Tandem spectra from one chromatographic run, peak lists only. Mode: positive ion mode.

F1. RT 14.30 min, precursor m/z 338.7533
#mz	rel. int.
149.0917	14
151.0965	15
156.1458	14
163.1781	14
247.1863	13
282.2665	11
303.3279	69
304.2501	28
321.3096	100
322.2283	14

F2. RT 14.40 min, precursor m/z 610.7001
#mz	rel. int.
268.9782	11
269.9361	3
270.9407	3
284.9726	9
286.0094	4
286.9284	2
355.0356	100
356.0287	29
356.9824	14
370.9921	2

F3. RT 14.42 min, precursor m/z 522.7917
#mz	rel. int.
270.3258	94
271.2758	12
296.3439	5
298.3504	100
299.3344	12
504.4253	11
504.9617	4
505.3119	14
506.3564	5
507.2837	13

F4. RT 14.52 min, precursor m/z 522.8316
#mz	rel. int.
269.2524	13
270.3176	100
271.3080	18
299.3655	14
461.1993	12
486.3668	18
504.2261	18
505.3251	42
506.4663	11
507.3258	37

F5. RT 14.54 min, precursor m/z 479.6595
#mz	rel. int.
168.1024	11
197.0691	100
239.2168	16
329.1497	18
407.2553	16
433.4250	17
461.2914	50
462.2055	38
463.1056	35
463.3692	39

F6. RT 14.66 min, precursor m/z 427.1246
#mz	rel. int.
283.2211	10
309.3126	25
316.2915	5
391.2448	100
392.3410	39
407.3710	22
408.3063	20
409.2208	25
410.2376	9
411.1663	7

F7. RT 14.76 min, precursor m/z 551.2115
#mz	rel. int.
283.2076	6
296.3459	3
298.3362	80
299.3503	14
341.2116	3
534.7695	3
535.3492	100

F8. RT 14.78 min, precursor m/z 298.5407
#mz	rel. int.
119.1158	63
133.0532	43
141.1480	99
173.2091	29
199.0530	97
250.7411	100
263.1747	60
271.2714	55
280.2019	99
282.3029	41

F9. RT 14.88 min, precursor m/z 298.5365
#mz	rel. int.
174.9906	17
228.9597	14
240.0843	34
254.2317	15
265.9594	20
271.8340	19
279.1603	100
279.9599	18
280.2664	15
282.2919	17

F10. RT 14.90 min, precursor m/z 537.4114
#mz	rel. int.
197.0956	8
213.1225	8
255.1207	100
256.1451	14
283.2197	6
491.3858	11
497.1976	5
518.2644	10
519.3011	8
521.3323	6

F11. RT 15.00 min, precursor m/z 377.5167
#mz	rel. int.
129.0820	13
157.1111	61
159.1213	95
171.0929	100
195.0857	19
197.0954	42
199.1181	13
251.1012	26
253.1518	45
361.2194	13

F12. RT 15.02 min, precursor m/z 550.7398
#mz	rel. int.
283.0455	5
296.3452	11
298.3517	100
299.3291	18
489.4685	5
531.3578	12
532.3751	12
533.2402	7
534.9669	9
535.3948	49

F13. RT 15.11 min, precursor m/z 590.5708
#mz	rel. int.
175.1344	2
291.1278	3
323.3181	100
324.2894	35
325.3574	5
381.2974	4
573.2759	98
574.1135	12
574.3259	8
574.9873	4

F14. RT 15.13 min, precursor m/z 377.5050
#mz	rel. int.
157.0999	40
159.1425	49
171.1174	67
195.0814	86
197.1279	25
251.1594	100
253.1204	34
293.1509	45
294.1988	18
359.2573	42

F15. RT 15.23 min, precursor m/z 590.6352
#mz	rel. int.
255.2447	8
283.2426	4
323.2982	100
324.3221	30
571.4323	4
572.4169	12
573.2792	87
573.9656	10
574.2786	20
574.9617	5

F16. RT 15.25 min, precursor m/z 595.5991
#mz	rel. int.
213.1230	3
255.1501	23
271.1067	15
313.1875	100
314.1536	11
315.2051	3
576.2985	4
577.3937	7
578.4326	4
579.3579	6

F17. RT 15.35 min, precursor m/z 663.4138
#mz	rel. int.
405.1969	6
489.3596	21
490.2442	3
490.4607	3
495.2889	28
496.2355	21
551.2900	97
552.2323	30
607.3439	100
608.2690	29

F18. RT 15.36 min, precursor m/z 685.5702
#mz	rel. int.
354.9769	11
357.2424	10
383.2523	7
405.2292	25
428.9959	8
493.4458	5
494.3609	23
515.3022	100
588.3971	6
666.3616	9

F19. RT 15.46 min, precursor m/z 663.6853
#mz	rel. int.
495.2491	25
496.2595	16
497.2306	5
551.2783	100
552.2926	35
553.2588	6
607.3092	98
608.2765	30

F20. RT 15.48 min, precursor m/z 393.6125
#mz	rel. int.
199.0693	8
251.1441	10
267.1326	17
268.1246	100
269.1611	43
270.1907	9
309.2081	10
335.2632	16
375.2751	9
377.2613	10

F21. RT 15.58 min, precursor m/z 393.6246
#mz	rel. int.
195.1192	12
199.0982	9
211.2003	7
251.1366	6
267.1645	20
268.1636	100
269.1595	36
335.2371	14
375.2772	20
377.2816	30

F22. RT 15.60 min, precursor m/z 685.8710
#mz	rel. int.
394.4283	16
429.0127	100
430.0639	26
431.2052	62
489.2872	78
515.3461	96
529.2471	16
666.4395	15
668.0632	18
668.4145	31

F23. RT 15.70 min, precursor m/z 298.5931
#mz	rel. int.
126.9594	43
141.9594	25
164.1154	41
169.1156	44
245.2093	35
251.1659	100
253.0886	25
279.2227	64
280.2025	59
283.0531	32

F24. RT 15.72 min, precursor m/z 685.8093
#mz	rel. int.
355.0402	28
371.2272	27
387.2217	20
429.1029	100
430.0729	38
431.1981	25
615.4587	63
616.4435	22
668.2821	22
669.3019	36

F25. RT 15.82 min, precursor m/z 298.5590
#mz	rel. int.
109.0522	22
133.0419	65
149.1128	32
159.1133	14
179.9597	35
209.0789	2
235.1152	30
268.2409	31
281.0595	100

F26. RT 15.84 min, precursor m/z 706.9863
#mz	rel. int.
323.3163	100
324.2802	18
421.2497	13
439.2167	19
551.2896	13
607.3698	24
663.4482	18
673.4705	38
689.0197	23
689.3682	60

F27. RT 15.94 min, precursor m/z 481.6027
#mz	rel. int.
283.1392	19
325.2115	19
326.1946	5
355.2043	100
356.1928	24
357.1424	4
463.2556	9
464.4189	5
465.3195	36
466.3230	6

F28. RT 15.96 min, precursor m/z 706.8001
#mz	rel. int.
323.3066	100
324.3307	23
363.3192	23
421.2356	16
439.2972	21
607.3124	18
639.4645	18
689.3430	51
690.4200	16
701.5021	17

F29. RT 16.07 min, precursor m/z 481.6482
#mz	rel. int.
283.1436	64
284.1663	7
325.2051	5
355.1930	23
463.3227	12
464.3672	5
464.7073	7
465.2999	100
466.0515	5
466.2556	9

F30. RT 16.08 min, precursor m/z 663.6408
#mz	rel. int.
283.1943	3
297.2776	5
495.2604	23
496.2649	17
497.2464	4
551.2811	78
552.2787	35
553.2802	4
607.3197	100
608.3158	31

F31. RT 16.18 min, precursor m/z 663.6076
#mz	rel. int.
297.3227	5
495.2371	42
496.2313	17
543.4069	8
551.2950	90
552.2908	35
553.2777	4
607.3032	100
608.2783	27
650.9205	10

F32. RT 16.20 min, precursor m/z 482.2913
#mz	rel. int.
177.0986	4
283.1357	67
284.1838	7
355.2802	4
399.2610	4
435.1648	2
463.3067	9
464.3718	7
465.2792	100
466.2980	26

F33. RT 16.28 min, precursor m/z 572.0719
#mz	rel. int.
281.3003	23
309.2293	10
323.2763	100
324.2979	18
371.1799	64
372.1466	10
553.0355	15
553.3254	49
554.2678	12
555.2169	15

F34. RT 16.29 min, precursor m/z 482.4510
#mz	rel. int.
283.1404	64
284.1542	10
399.3328	3
463.4820	2
464.3970	6
465.2946	100
466.2896	22
467.2684	3

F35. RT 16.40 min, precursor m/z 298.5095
#mz	rel. int.
133.0253	41
147.0845	87
177.1469	59
209.1156	46
239.1957	50
250.7738	49
263.2093	61
279.2560	60
279.9952	100
281.0971	47

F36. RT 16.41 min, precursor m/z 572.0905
#mz	rel. int.
281.2288	19
283.2667	8
323.3112	62
324.2639	16
371.1930	100
372.1599	13
553.3441	84
554.3219	30
554.9915	18
555.3611	21

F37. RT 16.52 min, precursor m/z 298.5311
#mz	rel. int.
133.1466	22
168.0217	33
177.1464	20
179.9271	21
193.0531	23
241.9913	39
253.0218	50
268.3354	22
270.2332	34
279.3478	100

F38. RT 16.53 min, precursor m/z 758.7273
#mz	rel. int.
266.9404	38
268.9588	17
298.9939	46
324.3607	22
354.9843	31
414.9775	37
429.0212	100
430.0250	28
502.9888	69
504.0079	18

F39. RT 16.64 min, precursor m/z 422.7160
#mz	rel. int.
134.1064	32
148.1227	16
239.1004	7
296.2103	9
336.2558	100
337.2300	43
338.1864	6
350.2844	12
405.2746	26
407.2690	11

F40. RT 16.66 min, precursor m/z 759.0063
#mz	rel. int.
266.9766	45
298.9884	44
355.0208	51
415.0062	47
429.0114	89
430.0876	31
431.0139	19
502.9456	100
504.0183	41
738.5389	23

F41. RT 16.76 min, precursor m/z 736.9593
#mz	rel. int.
456.3519	39
457.3954	18
474.4131	21
480.3289	22
538.4702	100
539.4794	40
556.4694	68
557.4840	25
558.4796	23
574.3702	23

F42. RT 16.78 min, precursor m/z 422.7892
#mz	rel. int.
134.1374	17
148.1200	14
239.1524	7
322.1982	8
336.2361	100
337.2357	36
350.2797	9
351.2182	8
405.3043	13
407.2733	11

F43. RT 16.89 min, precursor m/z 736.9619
#mz	rel. int.
236.1316	20
456.3866	100
457.4418	25
474.3577	54
480.3344	50
481.3495	18
498.4010	21
538.4779	31
539.4801	15
556.4487	16

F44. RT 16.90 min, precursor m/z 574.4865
#mz	rel. int.
255.2155	26
269.2722	22
283.2582	100
284.2542	24
323.3067	43
455.2968	17
538.4476	15
556.4314	29
557.2888	66
559.2189	13

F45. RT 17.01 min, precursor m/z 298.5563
#mz	rel. int.
113.9593	62
131.0218	70
133.0230	100
138.9299	60
176.8967	67
240.1482	89
252.0218	93
280.0531	48
281.2562	83
282.1781	54

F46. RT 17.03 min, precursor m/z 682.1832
#mz	rel. int.
233.0822	100
368.2538	41
444.4835	43
458.2271	40
519.2407	43
541.2885	52
657.3586	50
662.4442	67
663.4595	96
679.5034	39

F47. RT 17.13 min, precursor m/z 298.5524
#mz	rel. int.
127.1504	33
158.9912	41
172.8346	45
173.2119	45
188.1768	30
191.2407	75
199.9906	37
279.1149	63
279.9912	74
280.8771	100

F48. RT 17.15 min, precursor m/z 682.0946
#mz	rel. int.
233.2013	64
271.0050	49
415.3039	86
442.7100	49
520.3947	49
544.3862	51
652.7410	63
662.5341	85
665.5021	52
670.2143	100

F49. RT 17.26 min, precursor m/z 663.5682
#mz	rel. int.
269.2404	2
283.2863	3
495.2569	30
496.2903	14
543.3540	7
544.3531	3
551.2825	87
552.2595	34
607.3376	100
608.2858	24

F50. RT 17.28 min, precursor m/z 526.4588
#mz	rel. int.
177.0614	5
270.3172	5
315.2529	5
327.1619	92
328.1722	11
507.3833	7
508.3805	13
509.3223	100
510.2473	23
511.3055	5

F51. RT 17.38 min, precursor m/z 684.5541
#mz	rel. int.
268.9515	5
324.9974	4
355.0401	24
356.0428	6
358.9450	7
359.9304	4
374.8658	3
429.0045	100
430.0170	24
431.0304	9

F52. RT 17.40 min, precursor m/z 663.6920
#mz	rel. int.
283.2837	3
495.2625	26
496.2357	18
497.2826	3
543.4402	3
551.2755	77
552.2745	34
553.3076	6
607.3300	100
608.2992	28

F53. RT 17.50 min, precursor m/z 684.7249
#mz	rel. int.
268.8987	4
324.9559	5
355.0403	24
356.0514	3
358.9511	7
429.0038	100
430.0112	30
431.0316	14
666.6274	4
667.6130	4

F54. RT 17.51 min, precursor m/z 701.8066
#mz	rel. int.
233.1367	100
291.1220	44
371.0721	60
393.1369	43
445.0292	55
475.3633	77
511.6248	47
621.3743	65
654.9128	47
683.3684	93

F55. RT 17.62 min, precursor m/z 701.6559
#mz	rel. int.
233.0886	46
309.2108	49
465.2018	60
475.2982	49
503.2077	68
541.3647	49
588.3801	100
683.4257	96
684.4806	67
685.5280	52

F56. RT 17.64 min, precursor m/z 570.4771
#mz	rel. int.
283.1600	6
307.2927	6
371.2038	100
372.2100	17
383.2270	8
551.3555	5
552.3160	9
553.3405	92
554.3615	20
555.2775	10

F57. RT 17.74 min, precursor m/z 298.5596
#mz	rel. int.
113.1138	46
160.8032	72
169.1469	35
180.9908	78
257.9280	42
263.0844	35
269.0922	100
277.7491	48
280.2378	45
280.9922	84

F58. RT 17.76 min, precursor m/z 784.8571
#mz	rel. int.
233.0028	62
522.2817	67
598.3922	87
599.3937	72
711.6169	70
721.3715	85
722.3306	100
722.5080	68
723.3853	67
761.0685	62

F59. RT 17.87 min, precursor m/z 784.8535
#mz	rel. int.
502.2755	100
598.5327	98
722.3972	60
739.5533	47
749.4783	46
761.1782	72
765.6790	38
774.6159	37
778.7762	36
779.2985	48

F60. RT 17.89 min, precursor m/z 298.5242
#mz	rel. int.
137.0527	29
154.1154	30
252.7833	77
262.7322	30
268.0806	55
275.9788	38
279.1616	58
280.1555	100
283.1553	38
295.2951	61

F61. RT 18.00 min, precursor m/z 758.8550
#mz	rel. int.
500.3481	22
576.4124	27
676.3448	23
696.0227	21
700.9858	21
712.4085	26
737.5226	25
738.5264	100
739.5273	51
740.5378	28

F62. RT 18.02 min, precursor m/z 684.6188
#mz	rel. int.
282.2854	4
355.0383	3
429.0181	24
430.0670	6
630.5558	2
648.5454	9
649.6486	5
666.6509	100
667.5872	41
668.3087	2

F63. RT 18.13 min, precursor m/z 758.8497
#mz	rel. int.
429.0458	52
500.2794	29
577.4552	34
588.2271	43
720.5453	28
737.5521	50
738.5579	100
739.3369	38
740.2766	28
740.5339	43

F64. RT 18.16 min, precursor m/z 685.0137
#mz	rel. int.
282.2819	4
355.0484	5
429.0121	19
429.9912	8
431.0326	3
648.5699	10
649.5695	4
666.6694	100
667.6125	46
668.5596	10

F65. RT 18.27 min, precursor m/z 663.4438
#mz	rel. int.
449.1878	7
495.2672	32
496.3055	8
543.3809	100
544.3300	31
545.3618	6
551.3018	73
552.2927	21
607.3191	77
608.2554	23

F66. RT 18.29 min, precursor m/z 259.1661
#mz	rel. int.
173.9485	100
200.2417	18
213.0643	18
216.9893	19
230.8414	18
235.7520	70
240.1783	35
241.0836	23
241.8021	25
243.2646	26

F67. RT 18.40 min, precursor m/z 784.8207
#mz	rel. int.
511.2575	41
512.2959	29
593.8486	29
683.4204	30
684.4272	28
685.4036	100
686.5042	23
736.4441	37
737.3861	35
738.3198	23

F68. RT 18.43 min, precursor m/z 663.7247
#mz	rel. int.
495.2097	32
496.1542	15
543.3649	100
544.3179	14
551.2919	75
552.2720	40
607.2803	98
607.5967	12
608.3075	39
618.5550	13

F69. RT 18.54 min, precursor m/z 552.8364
#mz	rel. int.
361.8745	100
362.8696	13
491.4918	11
491.9638	11
492.2652	12
493.5987	11
493.9420	15
522.9337	12
523.3742	13
523.6646	11

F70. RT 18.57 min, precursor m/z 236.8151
#mz	rel. int.
118.0702	100
149.9821	15
161.1107	18
175.1480	15
177.0012	9
189.1718	21
195.0301	20
199.1486	18
207.0272	10
217.1125	51

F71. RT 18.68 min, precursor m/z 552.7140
#mz	rel. int.
361.8821	100
362.9453	17
490.5262	19
491.0147	18
491.2935	14
491.7709	21
494.7849	13
495.0732	12
523.3018	22
523.8524	13

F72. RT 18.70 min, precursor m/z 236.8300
#mz	rel. int.
118.0596	100
161.1618	10
175.0944	10
177.1031	13
194.9994	22
199.0720	9
207.0489	9
217.0269	43
217.2318	11
226.9301	8

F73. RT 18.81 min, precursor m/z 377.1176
#mz	rel. int.
157.1180	21
159.1468	36
171.0948	17
197.1035	18
211.2085	13
249.1286	12
251.1549	100
252.1202	12
253.1823	13
361.2238	13

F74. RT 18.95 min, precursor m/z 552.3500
#mz	rel. int.
361.8995	100
362.8615	20
491.2539	15
491.9495	20
492.2560	19
492.9727	30
494.5556	26
499.2039	19
522.8320	40
523.7297	18

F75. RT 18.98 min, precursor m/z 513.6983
#mz	rel. int.
487.0599	84
490.9062	90
492.6842	92
492.9784	94
493.9985	96
495.0060	74
495.5270	79
497.1980	100
505.4589	87
508.6969	81

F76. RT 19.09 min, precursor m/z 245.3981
#mz	rel. int.
120.1295	67
131.1594	72
159.0629	66
161.1296	59
171.1160	35
189.0702	39
199.1985	100
203.0372	78
217.1297	98
227.1022	94

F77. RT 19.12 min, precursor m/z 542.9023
#mz	rel. int.
444.8226	33
463.9593	25
488.1788	33
496.5210	53
501.9935	39
510.7895	53
512.9481	100
524.0220	52
525.0058	64
533.0845	33

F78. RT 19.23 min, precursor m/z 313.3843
#mz	rel. int.
103.1312	79
111.1144	73
139.0218	100
151.1155	71
173.0845	44
179.1461	79
219.1780	45
221.2635	54
257.1973	88
311.8342	46

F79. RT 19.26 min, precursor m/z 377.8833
#mz	rel. int.
157.0399	100
159.1208	64
171.1941	61
197.0761	79
239.1076	43
251.0775	100
253.1559	79
293.2010	48
309.2355	46
361.2048	42

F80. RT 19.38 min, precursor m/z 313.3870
#mz	rel. int.
102.9927	44
131.0844	41
149.1628	52
172.1154	45
257.0119	64
257.2871	100
267.0838	45
280.2719	35
298.0049	77
310.1157	35

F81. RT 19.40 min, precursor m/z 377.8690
#mz	rel. int.
131.1376	36
157.1024	69
159.1193	100
171.0858	68
197.1259	45
251.1325	76
253.2738	64
295.2184	95
309.1928	51
363.6657	33

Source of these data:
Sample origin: Fungi
Instrument: amaZon X
Preparation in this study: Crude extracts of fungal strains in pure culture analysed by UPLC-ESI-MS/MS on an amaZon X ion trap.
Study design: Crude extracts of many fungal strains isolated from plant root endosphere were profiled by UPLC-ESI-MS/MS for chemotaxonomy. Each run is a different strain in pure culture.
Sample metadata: setting: root endosphere isolate; material: crude extract of pure fungal culture; method: UPLC-ESI-MS/MS, amaZon X
Study: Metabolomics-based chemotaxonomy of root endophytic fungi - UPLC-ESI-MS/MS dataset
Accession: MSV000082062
